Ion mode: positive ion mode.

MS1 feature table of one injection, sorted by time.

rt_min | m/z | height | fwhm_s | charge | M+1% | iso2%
15.31 | 302.983 | 1.6e1 | 8 | - | - | -
15.31 | 574.536 | 3.3e1 | 3 | - | - | -
15.31 | 630.600 | 2.5e1 | 4 | - | - | -
15.31 | 492.462 | 2.1e1 | 3 | - | - | -
15.31 | 633.619 | 2.1e1 | 6 | - | - | -
15.31 | 125.972 | 1.5e1 | 4 | - | - | -
15.31 | 465.263 | 1.5e1 | 4 | - | - | -
15.31 | 131.534 | 9.4e0 | 15 | - | - | -
15.32 | 466.436 | 2.3e1 | 5 | - | - | -
15.32 | 582.223 | 2.0e1 | 4 | - | - | -
15.32 | 700.683 | 1.9e1 | 3 | - | - | -
15.32 | 102.508 | 1.5e1 | 22 | - | - | -
15.32 | 928.249 | 1.4e1 | 5 | - | - | -
15.32 | 479.448 | 1.0e1 | 5 | - | - | -
15.33 | 554.557 | 5.0e1 | 5 | - | - | -
15.33 | 453.799 | 4.1e1 | 8 | - | - | -
15.33 | 602.564 | 3.7e1 | 8 | - | - | -
15.33 | 520.495 | 3.5e1 | 11 | - | - | -
15.33 | 532.492 | 2.9e1 | 5 | - | - | -
15.33 | 100.961 | 2.6e1 | 13 | - | - | -
15.33 | 539.544 | 2.2e1 | 4 | - | - | -
15.33 | 244.892 | 2.0e1 | 5 | - | - | -
15.33 | 678.687 | 1.8e1 | 5 | - | - | -
15.33 | 539.198 | 1.4e1 | 7 | - | - | -
15.33 | 732.730 | 1.1e1 | 6 | - | - | -
15.34 | 579.573 | 3.1e1 | 10 | - | - | -
15.34 | 662.667 | 3.0e1 | 3 | - | - | -
15.34 | 577.554 | 2.8e1 | 8 | - | - | -
15.34 | 567.570 | 2.4e1 | 4 | - | - | -
15.34 | 117.964 | 2.2e1 | 9 | - | - | -
15.34 | 661.656 | 1.8e1 | 7 | - | - | -
15.34 | 698.640 | 1.3e1 | 6 | - | - | -
15.35 | 142.992 | 4.2e1 | 26 | - | - | -
15.35 | 496.485 | 3.5e1 | 12 | - | - | -
15.35 | 674.656 | 3.1e1 | 6 | - | - | -
15.35 | 583.610 | 2.1e1 | 8 | - | - | -
15.35 | 533.492 | 2.0e1 | 5 | - | - | -
15.35 | 481.324 | 1.8e1 | 4 | - | - | -
15.35 | 714.691 | 1.5e1 | 5 | - | - | -
15.35 | 640.561 | 1.5e1 | 6 | - | - | -
15.36 | 568.583 | 4.9e1 | 11 | - | - | -
15.36 | 590.569 | 4.8e1 | 9 | - | - | -
15.36 | 494.480 | 3.4e1 | 7 | - | - | -
15.36 | 652.670 | 2.5e1 | 5 | - | - | -
15.36 | 441.333 | 2.3e1 | 6 | - | - | -
15.36 | 513.522 | 2.2e1 | 5 | - | - | -
15.36 | 599.535 | 2.0e1 | 7 | - | - | -
15.36 | 543.219 | 1.8e1 | 6 | - | - | -
15.36 | 245.888 | 4.9e1 | 5 | - | - | -
15.36 | 453.789 | 4.0e1 | 7 | - | - | -
15.36 | 314.279 | 2.5e1 | 6 | - | - | -
15.36 | 617.579 | 2.3e1 | 4 | - | - | -
15.36 | 700.698 | 1.2e1 | 5 | - | - | -
15.36 | 102.092 | 8.8e0 | 4 | - | - | -
15.37 | 103.959 | 2.5e1 | 7 | - | - | -
15.37 | 494.809 | 2.3e1 | 6 | - | - | -
15.37 | 670.646 | 1.9e1 | 4 | - | - | -
15.37 | 666.673 | 1.8e1 | 4 | - | - | -
15.37 | 436.389 | 1.6e1 | 5 | - | - | -
15.37 | 136.025 | 1.6e1 | 5 | - | - | -
15.37 | 478.446 | 1.2e1 | 2 | - | - | -
15.38 | 578.577 | 5.3e1 | 7 | - | - | -
15.38 | 522.509 | 4.8e1 | 27 | - | - | -
15.38 | 588.542 | 3.2e1 | 5 | - | - | -
15.38 | 553.555 | 3.1e1 | 6 | - | - | -
15.38 | 591.566 | 2.7e1 | 4 | - | - | -
15.38 | 589.559 | 2.6e1 | 8 | - | - | -
15.38 | 114.018 | 2.4e1 | 6 | - | - | -
15.38 | 715.195 | 1.8e1 | 6 | - | - | -
15.38 | 256.926 | 1.7e1 | 5 | - | - | -
15.38 | 584.507 | 1.5e1 | 8 | - | - | -
15.38 | 102.132 | 1.4e1 | 6 | - | - | -
15.39 | 144.985 | 5.3e1 | 4 | - | - | -
15.39 | 562.548 | 4.9e1 | 6 | - | - | -
15.39 | 606.593 | 4.8e1 | 5 | - | - | -
15.39 | 512.515 | 3.9e1 | 5 | - | - | -
15.39 | 518.467 | 2.2e1 | 7 | - | - | -
15.39 | 603.579 | 2.1e1 | 4 | - | - | -
15.39 | 480.472 | 1.8e1 | 4 | - | - | -
15.39 | 357.259 | 1.2e1 | 6 | - | - | -
15.39 | 109.520 | 1.1e1 | 7 | - | - | -
15.40 | 566.566 | 5.6e1 | 7 | - | - | -
15.40 | 576.553 | 4.9e1 | 12 | - | - | -
15.40 | 544.490 | 2.4e1 | 6 | - | - | -
15.40 | 556.588 | 2.4e1 | 6 | - | - | -
15.40 | 569.590 | 2.1e1 | 3 | - | - | -
15.40 | 286.909 | 1.9e1 | 4 | - | - | -
15.41 | 541.215 | 3.3e1 | 6 | - | - | -
15.41 | 658.614 | 2.6e1 | 3 | - | - | -
15.41 | 609.616 | 2.3e1 | 6 | - | - | -
15.41 | 519.474 | 1.9e1 | 4 | - | - | -
15.41 | 131.533 | 9.1e0 | 4 | - | - | -
15.41 | 125.969 | 7.8e0 | 4 | - | - | -
15.42 | 567.562 | 2.7e1 | 10 | - | - | -
15.42 | 605.582 | 2.7e1 | 6 | - | - | -
15.42 | 644.635 | 2.5e1 | 5 | - | - | -
15.42 | 470.471 | 2.2e1 | 4 | 1 | 32 | -
15.42 | 561.525 | 2.1e1 | 4 | - | - | -
15.42 | 661.629 | 1.8e1 | 3 | - | - | -
15.42 | 548.527 | 5.2e1 | 4 | - | - | -
15.42 | 614.560 | 3.9e1 | 8 | - | - | -
15.42 | 138.983 | 3.2e1 | 6 | - | - | -
15.42 | 635.635 | 2.7e1 | 12 | - | - | -
15.42 | 581.587 | 2.7e1 | 5 | - | - | -
15.42 | 182.190 | 1.6e1 | 11 | - | - | -
15.42 | 449.280 | 1.6e1 | 3 | - | - | -
15.43 | 565.552 | 3.5e1 | 7 | - | - | -
15.43 | 586.539 | 3.5e1 | 6 | - | - | -
15.43 | 676.674 | 3.4e1 | 8 | - | - | -
15.43 | 704.712 | 2.1e1 | 5 | - | - | -
15.43 | 542.567 | 2.0e1 | 7 | - | - | -
15.43 | 443.344 | 1.1e1 | 6 | - | - | -
15.44 | 484.487 | 2.7e1 | 7 | - | - | -
15.44 | 690.679 | 2.6e1 | 5 | - | - | -
15.44 | 672.647 | 2.5e1 | 6 | - | - | -
15.44 | 611.627 | 2.2e1 | 5 | - | - | -
15.45 | 510.505 | 5.2e1 | 7 | - | - | -
15.45 | 596.620 | 4.4e1 | 6 | - | - | -
15.45 | 593.595 | 3.5e1 | 6 | - | - | -
15.45 | 560.524 | 3.3e1 | 7 | - | - | -
15.45 | 142.994 | 3.1e1 | 4 | - | - | -
15.45 | 716.695 | 1.8e1 | 5 | - | - | -
15.45 | 673.652 | 1.8e1 | 8 | - | - | -
15.45 | 541.574 | 1.7e1 | 5 | - | - | -
15.45 | 124.089 | 1.0e1 | 8 | - | - | -
15.46 | 338.342 | 3.2e1 | 3 | - | - | -
15.46 | 577.558 | 2.8e1 | 6 | - | - | -
15.46 | 541.561 | 2.0e1 | 6 | - | - | -
15.46 | 101.970 | 1.7e1 | 3 | - | - | -
15.46 | 499.503 | 1.0e1 | 5 | - | - | -
15.47 | 650.663 | 4.2e1 | 11 | - | - | -
15.47 | 138.979 | 3.3e1 | 10 | - | - | -
15.47 | 496.491 | 3.3e1 | 4 | - | - | -
15.47 | 630.602 | 3.2e1 | 7 | - | - | -
15.47 | 603.572 | 3.1e1 | 5 | - | - | -
15.47 | 595.605 | 2.6e1 | 9 | - | - | -
15.47 | 612.554 | 2.5e1 | 5 | - | - | -
15.47 | 535.510 | 2.4e1 | 6 | - | - | -
15.47 | 539.551 | 2.4e1 | 9 | - | - | -
15.47 | 486.510 | 1.7e1 | 5 | - | - | -
15.47 | 580.590 | 5.5e1 | 5 | - | - | -
15.47 | 453.788 | 4.2e1 | 9 | - | - | -
15.47 | 625.652 | 2.3e1 | 4 | - | - | -
15.47 | 401.289 | 1.8e1 | 4 | - | - | -
15.47 | 408.363 | 1.1e1 | 5 | - | - | -
15.48 | 537.535 | 2.7e1 | 7 | - | - | -
15.48 | 657.633 | 2.2e1 | 7 | - | - | -
15.48 | 597.619 | 2.1e1 | 8 | - | - | -
15.48 | 573.532 | 2.0e1 | 3 | - | - | -
15.48 | 183.964 | 1.4e1 | 6 | - | - | -
15.48 | 102.127 | 1.3e1 | 5 | - | - | -
15.48 | 111.975 | 1.3e1 | 7 | - | - | -
15.48 | 517.463 | 1.0e1 | 6 | - | - | -
15.48 | 641.690 | 7.1e0 | 5 | - | - | -
15.49 | 554.566 | 5.8e1 | 11 | - | - | -
15.49 | 540.553 | 5.3e1 | 13 | - | - | -
15.49 | 600.558 | 3.2e1 | 12 | - | - | -
15.49 | 549.526 | 2.9e1 | 6 | - | - | -
15.49 | 286.917 | 2.2e1 | 12 | - | - | -
15.50 | 576.547 | 5.3e1 | 6 | - | - | -
15.50 | 523.502 | 2.9e1 | 7 | - | - | -
15.50 | 117.966 | 2.3e1 | 3 | - | - | -
15.50 | 712.687 | 1.6e1 | 5 | - | - | -
15.50 | 185.988 | 1.5e1 | 5 | - | - | -
15.50 | 112.096 | 1.0e1 | 3 | - | - | -
15.50 | 580.208 | 9.1e0 | 5 | - | - | -
15.51 | 618.597 | 5.1e1 | 7 | - | - | -
15.51 | 682.643 | 1.7e1 | 5 | - | - | -
15.51 | 639.177 | 1.0e1 | 3 | - | - | -
15.51 | 487.368 | 8.1e0 | 4 | - | - | -
15.52 | 142.992 | 3.2e1 | 25 | - | - | -
15.52 | 385.305 | 1.6e1 | 4 | - | - | -
15.52 | 542.468 | 1.5e1 | 4 | - | - | -
15.52 | 669.626 | 1.4e1 | 4 | - | - | -
15.52 | 124.969 | 1.3e1 | 3 | - | - | -
15.52 | 170.104 | 1.1e1 | 4 | - | - | -
15.53 | 534.508 | 4.4e1 | 31 | - | - | -
15.53 | 494.469 | 3.2e1 | 7 | 1 | 41 | -
15.53 | 628.583 | 3.1e1 | 5 | - | - | -
15.53 | 569.587 | 2.2e1 | 8 | - | - | -
15.53 | 684.651 | 1.7e1 | 10 | - | - | -
15.53 | 928.284 | 1.5e1 | 3 | - | - | -
15.53 | 670.641 | 1.3e1 | 3 | - | - | -
15.53 | 500.531 | 1.2e1 | 4 | - | - | -
15.53 | 522.504 | 4.8e1 | 6 | - | - | -
15.53 | 520.493 | 3.3e1 | 5 | - | - | -
15.53 | 623.642 | 2.7e1 | 8 | - | - | -
15.53 | 286.911 | 1.6e1 | 4 | - | - | -
15.53 | 137.970 | 1.5e1 | 16 | - | - | -
15.53 | 288.911 | 6.1e0 | 6 | - | - | -
15.54 | 562.543 | 5.6e1 | 8 | - | - | -
15.54 | 223.989 | 4.2e1 | 12 | - | - | -
15.54 | 612.628 | 2.6e1 | 3 | - | - | -
15.54 | 647.640 | 2.3e1 | 4 | - | - | -
15.54 | 156.995 | 1.7e1 | 7 | - | - | -
15.54 | 452.405 | 1.4e1 | 5 | - | - | -
15.55 | 574.544 | 4.6e1 | 5 | - | - | -
15.55 | 146.985 | 3.5e1 | 14 | - | - | -
15.55 | 549.537 | 2.6e1 | 4 | - | - | -
15.55 | 589.560 | 2.5e1 | 10 | - | - | -
15.55 | 217.113 | 1.3e1 | 4 | - | - | -
15.55 | 726.692 | 1.2e1 | 6 | - | - | -
15.55 | 188.977 | 9.1e0 | 6 | - | - | -
15.56 | 618.609 | 5.4e1 | 2 | - | - | -
15.56 | 560.525 | 4.3e1 | 4 | - | - | -
15.56 | 632.617 | 4.2e1 | 4 | - | - | -
15.56 | 526.531 | 4.0e1 | 9 | - | - | -
15.56 | 284.918 | 3.9e1 | 8 | - | - | -
15.56 | 690.691 | 2.8e1 | 10 | - | - | -
15.56 | 125.975 | 8.6e0 | 2 | - | - | -
15.57 | 646.639 | 4.5e1 | 7 | - | - | -
15.57 | 648.648 | 3.7e1 | 4 | - | - | -
15.57 | 658.638 | 3.2e1 | 9 | - | - | -
15.57 | 110.020 | 2.3e1 | 17 | - | - | -
15.57 | 690.704 | 2.1e1 | 5 | - | - | -
15.57 | 573.532 | 1.8e1 | 5 | - | - | -
15.58 | 562.537 | 5.3e1 | 7 | - | - | -
15.58 | 508.494 | 4.9e1 | 15 | - | - | -
15.58 | 572.531 | 2.6e1 | 7 | - | - | -
15.58 | 114.018 | 2.2e1 | 12 | - | - | -
15.58 | 715.204 | 1.8e1 | 4 | 1 | 51 | -
15.58 | 467.285 | 1.3e1 | 5 | - | - | -
15.58 | 506.476 | 3.0e1 | 13 | - | - | -
15.58 | 518.480 | 2.6e1 | 4 | - | - | -
15.58 | 472.494 | 1.2e1 | 3 | - | - | -
15.59 | 688.679 | 3.1e1 | 5 | - | - | -
15.59 | 678.684 | 2.7e1 | 7 | - | - | -
15.60 | 630.606 | 4.6e1 | 9 | - | - | -
15.60 | 637.641 | 3.1e1 | 3 | - | - | -
15.60 | 547.496 | 2.1e1 | 4 | - | - | -
15.60 | 341.274 | 1.0e1 | 5 | - | - | -
15.61 | 622.640 | 5.1e1 | 8 | - | - | -
15.61 | 565.552 | 4.6e1 | 4 | - | - | -
15.61 | 596.621 | 4.2e1 | 4 | - | - | -
15.61 | 284.914 | 3.8e1 | 6 | - | - | -
15.61 | 560.514 | 3.8e1 | 4 | - | - | -
15.61 | 652.666 | 2.9e1 | 5 | - | - | -
15.61 | 544.500 | 2.9e1 | 7 | - | - | -
15.61 | 625.630 | 2.5e1 | 4 | - | - | -
15.61 | 357.254 | 1.7e1 | 5 | - | - | -
15.61 | 471.371 | 1.5e1 | 6 | - | - | -
15.62 | 115.966 | 3.8e1 | 18 | - | - | -
15.62 | 484.411 | 3.4e1 | 4 | - | - | -
15.62 | 633.609 | 3.3e1 | 3 | - | - | -
15.62 | 482.477 | 3.0e1 | 5 | - | - | -
15.62 | 445.330 | 2.0e1 | 6 | - | - | -
15.62 | 527.545 | 1.8e1 | 7 | - | - | -
15.62 | 502.428 | 1.4e1 | 4 | - | - | -
15.62 | 486.513 | 1.4e1 | 3 | - | - | -
15.62 | 101.966 | 1.1e1 | 12 | - | - | -
15.62 | 485.491 | 1.1e1 | 5 | - | - | -
15.63 | 522.501 | 4.5e1 | 4 | - | - | -
15.63 | 407.341 | 3.4e1 | 4 | - | - | -
15.63 | 523.508 | 3.1e1 | 4 | - | - | -
15.63 | 521.493 | 3.1e1 | 6 | - | - | -
15.63 | 495.481 | 1.7e1 | 9 | - | - | -
15.63 | 102.134 | 1.3e1 | 6 | - | - | -
15.63 | 113.963 | 9.7e0 | 5 | - | - | -
15.64 | 574.548 | 4.4e1 | 10 | - | - | -
15.64 | 644.612 | 4.1e1 | 5 | - | - | -
15.64 | 186.986 | 3.9e1 | 4 | - | - | -
15.64 | 542.562 | 2.8e1 | 3 | - | - | -
15.64 | 653.685 | 1.9e1 | 5 | - | - | -
15.64 | 480.462 | 1.7e1 | 6 | - | - | -
15.64 | 103.962 | 1.5e1 | 4 | - | - | -
15.64 | 742.709 | 1.3e1 | 5 | - | - | -
15.64 | 355.293 | 1.2e1 | 6 | - | - | -
15.64 | 595.590 | 3.1e1 | 5 | - | - | -
15.65 | 646.626 | 4.9e1 | 11 | 1 | 48 | -
15.65 | 609.609 | 3.1e1 | 6 | - | - | -
15.65 | 656.617 | 3.0e1 | 2 | - | - | -
15.65 | 631.602 | 2.6e1 | 4 | - | - | -
15.65 | 587.531 | 2.1e1 | 4 | - | - | -
15.65 | 541.217 | 1.5e1 | 4 | - | - | -
15.65 | 124.968 | 7.1e0 | 2 | - | - | -
15.66 | 574.537 | 4.6e1 | 20 | - | - | -
15.66 | 245.887 | 4.5e1 | 5 | - | - | -
15.66 | 534.508 | 4.4e1 | 4 | - | - | -
15.66 | 662.660 | 4.0e1 | 7 | - | - | -
15.66 | 101.013 | 3.1e1 | 16 | - | - | -
15.66 | 615.566 | 2.5e1 | 11 | - | - | -
15.66 | 665.684 | 2.1e1 | 6 | - | - | -
15.66 | 495.465 | 1.8e1 | 5 | - | - | -
15.66 | 521.505 | 1.6e1 | 7 | - | - | -
15.67 | 510.503 | 4.9e1 | 13 | - | - | -
15.67 | 621.613 | 3.2e1 | 5 | - | - | -
15.67 | 672.646 | 3.0e1 | 4 | - | - | -
15.67 | 138.982 | 2.5e1 | 11 | - | - | -
15.67 | 673.640 | 2.4e1 | 6 | - | - | -
15.67 | 507.468 | 1.7e1 | 5 | - | - | -
15.67 | 156.992 | 1.2e1 | 3 | - | - | -
15.68 | 610.626 | 5.0e1 | 7 | 1 | 48 | -
15.68 | 563.530 | 3.9e1 | 5 | - | - | -
15.68 | 676.676 | 3.7e1 | 13 | - | - | -
15.68 | 512.518 | 3.7e1 | 4 | - | - | -
15.68 | 565.563 | 3.3e1 | 3 | - | - | -
15.68 | 546.507 | 3.2e1 | 5 | - | - | -
15.68 | 597.614 | 2.6e1 | 5 | - | - | -
15.68 | 601.559 | 2.5e1 | 5 | - | - | -
15.68 | 704.712 | 2.3e1 | 3 | - | - | -
15.69 | 141.989 | 5.3e1 | 5 | - | - | -
15.69 | 284.920 | 3.7e1 | 7 | - | - | -
15.69 | 496.487 | 3.6e1 | 4 | - | - | -
15.69 | 623.636 | 2.9e1 | 12 | - | - | -
15.69 | 678.694 | 2.7e1 | 3 | - | - | -
15.69 | 478.444 | 2.3e1 | 11 | - | - | -
15.69 | 429.409 | 2.7e1 | 10 | - | - | -
15.69 | 558.501 | 2.7e1 | 7 | - | - | -
15.69 | 507.480 | 1.8e1 | 4 | - | - | -
15.69 | 340.348 | 1.5e1 | 6 | - | - | -
15.69 | 217.112 | 1.0e1 | 4 | - | - | -
15.70 | 595.600 | 4.5e1 | 7 | - | - | -
15.70 | 635.628 | 3.8e1 | 6 | - | - | -
15.70 | 687.632 | 2.1e1 | 3 | - | - | -
15.70 | 167.987 | 1.2e1 | 5 | - | - | -
15.72 | 650.668 | 5.6e1 | 10 | - | - | -
15.72 | 548.524 | 5.4e1 | 19 | - | - | -
15.72 | 638.660 | 5.2e1 | 3 | - | - | -
15.72 | 182.965 | 5.0e1 | 12 | - | - | -
15.72 | 520.495 | 3.7e1 | 7 | - | - | -
15.72 | 688.679 | 3.0e1 | 8 | - | - | -
15.72 | 525.527 | 3.0e1 | 8 | - | - | -
15.72 | 535.503 | 2.6e1 | 9 | - | - | -
15.73 | 512.528 | 3.5e1 | 3 | - | - | -
15.73 | 575.541 | 3.1e1 | 6 | - | - | -
15.73 | 555.581 | 2.4e1 | 4 | - | - | -
15.73 | 468.446 | 2.3e1 | 13 | - | - | -
15.73 | 598.509 | 1.9e1 | 5 | - | - | -
15.73 | 415.311 | 1.0e1 | 3 | - | - | -
15.74 | 630.595 | 4.1e1 | 4 | - | - | -
15.74 | 609.608 | 3.3e1 | 4 | - | - | -
15.74 | 532.489 | 3.0e1 | 4 | - | - | -
15.74 | 429.314 | 1.6e1 | 9 | - | - | -
15.74 | 761.545 | 7.5e0 | 4 | - | - | -
15.75 | 540.557 | 5.6e1 | 12 | - | - | -
15.75 | 588.559 | 5.3e1 | 10 | - | - | -
15.75 | 496.491 | 4.4e1 | 6 | - | - | -
15.75 | 146.983 | 3.4e1 | 8 | - | - | -
15.75 | 518.468 | 2.1e1 | 10 | - | - | -
15.75 | 136.026 | 1.8e1 | 3 | - | - | -
15.75 | 470.472 | 1.8e1 | 7 | - | - | -
15.75 | 117.960 | 1.4e1 | 4 | - | - | -
15.75 | 585.627 | 1.4e1 | 5 | - | - | -
15.75 | 572.514 | 3.3e1 | 5 | 1 | 44 | -
15.75 | 583.598 | 3.1e1 | 7 | - | - | -
15.75 | 507.272 | 2.7e1 | 5 | - | - | -
15.75 | 686.667 | 2.7e1 | 6 | - | - | -
15.75 | 656.610 | 2.7e1 | 6 | 1 | 65 | -
15.75 | 518.476 | 2.3e1 | 10 | - | - | -
15.75 | 102.096 | 1.4e1 | 5 | - | - | -
15.75 | 170.101 | 1.0e1 | 7 | - | - | -
15.76 | 526.532 | 4.3e1 | 6 | - | - | -
15.76 | 601.560 | 2.8e1 | 8 | - | - | -
15.76 | 694.735 | 2.1e1 | 3 | - | - | -
15.76 | 714.701 | 2.0e1 | 3 | - | - | -
15.76 | 336.313 | 1.2e1 | 4 | - | - | -
15.77 | 565.553 | 4.3e1 | 8 | - | - | -
15.77 | 674.655 | 4.0e1 | 2 | - | - | -
15.77 | 223.992 | 3.8e1 | 10 | - | - | -
15.77 | 551.533 | 3.7e1 | 9 | - | - | -
15.77 | 603.567 | 3.7e1 | 4 | - | - | -
15.77 | 114.019 | 1.7e1 | 20 | - | - | -
15.77 | 641.589 | 1.5e1 | 5 | - | - | -
15.78 | 522.506 | 5.4e1 | 20 | - | - | -
15.78 | 593.588 | 3.9e1 | 5 | - | - | -
15.78 | 927.248 | 2.1e1 | 9 | - | - | -
15.78 | 685.631 | 2.0e1 | 7 | - | - | -
15.78 | 516.453 | 1.4e1 | 8 | - | - | -
15.79 | 582.599 | 5.4e1 | 24 | - | - | -
15.79 | 506.467 | 2.7e1 | 8 | - | - | -
15.79 | 547.510 | 2.1e1 | 6 | - | - | -
15.79 | 341.274 | 1.3e1 | 8 | - | - | -
15.79 | 748.742 | 1.3e1 | 5 | - | - | -
15.79 | 101.965 | 1.2e1 | 3 | - | - | -
15.80 | 537.525 | 4.3e1 | 3 | - | - | -
15.80 | 595.610 | 4.2e1 | 6 | - | - | -
15.80 | 339.353 | 3.8e1 | 6 | - | - | -
15.80 | 145.957 | 3.3e1 | 7 | - | - | -
15.80 | 245.884 | 3.0e1 | 10 | - | - | -
15.80 | 611.627 | 3.0e1 | 5 | - | - | -
15.80 | 506.483 | 2.8e1 | 5 | - | - | -
15.80 | 597.625 | 2.4e1 | 7 | - | - | -
15.80 | 681.623 | 1.1e1 | 5 | - | - | -
15.80 | 548.517 | 5.8e1 | 4 | - | - | -
15.80 | 609.624 | 3.5e1 | 4 | - | - | -
15.80 | 357.267 | 3.0e1 | 9 | - | - | -
15.80 | 679.688 | 1.8e1 | 9 | - | - | -
15.80 | 105.956 | 1.1e1 | 5 | - | - | -
15.81 | 616.586 | 5.3e1 | 8 | - | - | -
15.81 | 635.623 | 3.8e1 | 10 | - | - | -
15.81 | 674.671 | 3.6e1 | 4 | - | - | -
15.81 | 100.013 | 3.5e1 | 15 | - | - | -
15.81 | 659.616 | 2.9e1 | 5 | - | - | -
15.81 | 523.510 | 2.7e1 | 11 | - | - | -
15.81 | 720.733 | 2.2e1 | 4 | - | - | -
15.81 | 394.349 | 1.5e1 | 6 | - | - | -
15.81 | 102.509 | 8.1e0 | 7 | - | - | -
15.82 | 617.579 | 4.2e1 | 8 | - | - | -
15.82 | 664.673 | 4.1e1 | 6 | - | - | -
15.82 | 621.621 | 3.8e1 | 10 | - | - | -
